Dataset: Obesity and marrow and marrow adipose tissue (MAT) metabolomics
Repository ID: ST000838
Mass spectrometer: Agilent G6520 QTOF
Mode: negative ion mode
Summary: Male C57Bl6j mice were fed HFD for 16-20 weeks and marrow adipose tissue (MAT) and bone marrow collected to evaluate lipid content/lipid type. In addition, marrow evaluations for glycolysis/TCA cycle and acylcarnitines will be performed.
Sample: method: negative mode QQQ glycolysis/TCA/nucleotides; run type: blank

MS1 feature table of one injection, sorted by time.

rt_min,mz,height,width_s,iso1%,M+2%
18.62,282.254,4.1e2,15,-,-
18.62,661.371,4.0e2,38,-,-
18.63,464.263,8.0e2,8,-,-
18.63,275.108,4.5e2,6,-,-
18.67,486.253,6.0e2,11,-,-
18.67,474.262,5.1e2,4,-,-
18.67,511.290,4.6e2,16,-,-
18.67,317.095,4.2e2,11,-,-
18.68,446.243,7.6e2,11,-,-
18.68,368.884,5.5e2,21,-,-
18.68,532.312,4.1e2,9,-,-
18.68,153.870,3.2e2,8,-,-
18.70,401.200,3.3e2,17,-,-
18.72,502.269,5.7e2,8,-,-
18.72,332.138,3.9e2,8,-,-
18.73,389.121,5.5e2,20,-,-
18.73,430.834,4.7e2,21,-,-
18.75,176.049,5.1e2,13,-,-
18.75,534.810,5.0e2,40,-,-
18.75,605.344,3.7e2,10,-,-
18.77,388.135,5.7e2,19,-,-
18.77,326.022,5.3e2,18,-,-
18.77,331.101,4.7e2,5,-,-
18.77,297.826,4.6e2,25,-,-
18.78,663.349,7.7e2,25,-,-
18.78,347.087,6.3e2,22,-,-
18.78,136.938,6.0e2,16,-,-
18.78,486.259,5.1e2,15,-,-
18.78,299.822,4.7e2,12,-,-
18.78,664.333,4.6e2,10,-,-
18.78,276.935,4.4e2,12,-,-
18.80,532.317,6.5e2,60,-,-
18.80,314.909,6.0e2,8,-,-
18.80,211.931,5.2e2,34,-,-
18.80,421.218,4.3e2,41,-,-
18.80,235.926,3.5e2,7,-,-
18.82,499.272,7.1e2,8,-,-
18.82,112.051,4.8e2,14,-,-
18.82,390.252,4.2e2,8,-,-
18.82,314.055,3.8e2,17,-,-
18.82,248.042,3.8e2,7,-,-
18.82,172.834,3.8e2,7,-,-
18.82,475.844,3.4e2,7,-,-
18.83,491.267,7.3e2,42,-,-
18.83,253.018,5.5e2,24,-,-
18.83,435.285,4.5e2,19,-,-
18.83,527.281,4.4e2,11,-,-
18.85,464.268,5.6e2,14,-,-
18.85,329.027,5.4e2,27,-,-
18.85,176.045,5.0e2,8,-,-
18.85,699.356,4.2e2,6,-,-
18.85,331.094,3.9e2,5,-,-
18.85,420.219,3.7e2,8,-,-
18.85,212.930,3.5e2,17,-,-
18.85,197.958,3.5e2,7,-,-
18.87,472.254,6.9e2,28,-,-
18.87,402.997,6.2e2,23,-,-
18.87,119.030,5.4e2,5,-,-
18.88,316.062,4.5e2,14,-,-
18.88,697.352,3.8e2,9,-,-
18.88,303.229,3.7e2,14,-,-
18.88,219.846,3.3e2,7,-,-
18.90,168.989,7.7e2,32,-,-
18.90,257.821,4.5e2,10,-,-
18.90,490.802,3.4e2,15,-,-
18.92,505.286,8.3e2,20,37,-
18.92,168.992,6.7e2,8,-,-
18.92,449.296,5.0e2,7,-,-
18.92,227.201,4.9e2,31,-,-
18.93,579.330,5.2e2,20,-,-
18.93,544.309,4.8e2,12,-,-
18.93,416.268,4.5e2,16,-,-
18.95,477.265,5.7e2,5,-,-
18.95,434.301,4.8e2,12,-,-
18.95,130.993,4.7e2,47,-,-
18.97,119.035,5.9e2,6,-,-
18.97,260.923,5.0e2,7,-,-
18.97,255.824,4.6e2,21,-,-
18.97,315.043,4.4e2,5,-,-
18.97,519.284,4.1e2,8,-,-
18.97,112.052,3.8e2,5,-,-
18.97,328.957,3.5e2,10,-,-
18.98,446.238,7.6e2,23,-,-
18.98,259.923,7.3e2,38,-,-
18.98,517.273,6.5e2,6,-,-
18.98,532.325,5.7e2,8,-,-
18.98,277.141,3.7e2,9,-,-
18.98,528.297,3.7e2,24,-,-
18.98,211.935,3.6e2,11,-,-
19.00,335.902,7.9e2,23,-,-
19.00,419.218,6.0e2,8,-,-
19.00,338.899,5.7e2,25,-,-
19.00,502.277,4.7e2,5,-,-
19.00,173.077,3.8e2,8,-,-
19.02,485.267,6.5e2,46,-,-
19.02,464.269,6.1e2,44,-,-
19.03,398.863,5.4e2,17,-,-
19.03,257.818,5.0e2,9,-,-
19.03,261.056,3.8e2,12,-,-
19.03,546.320,3.8e2,12,-,-
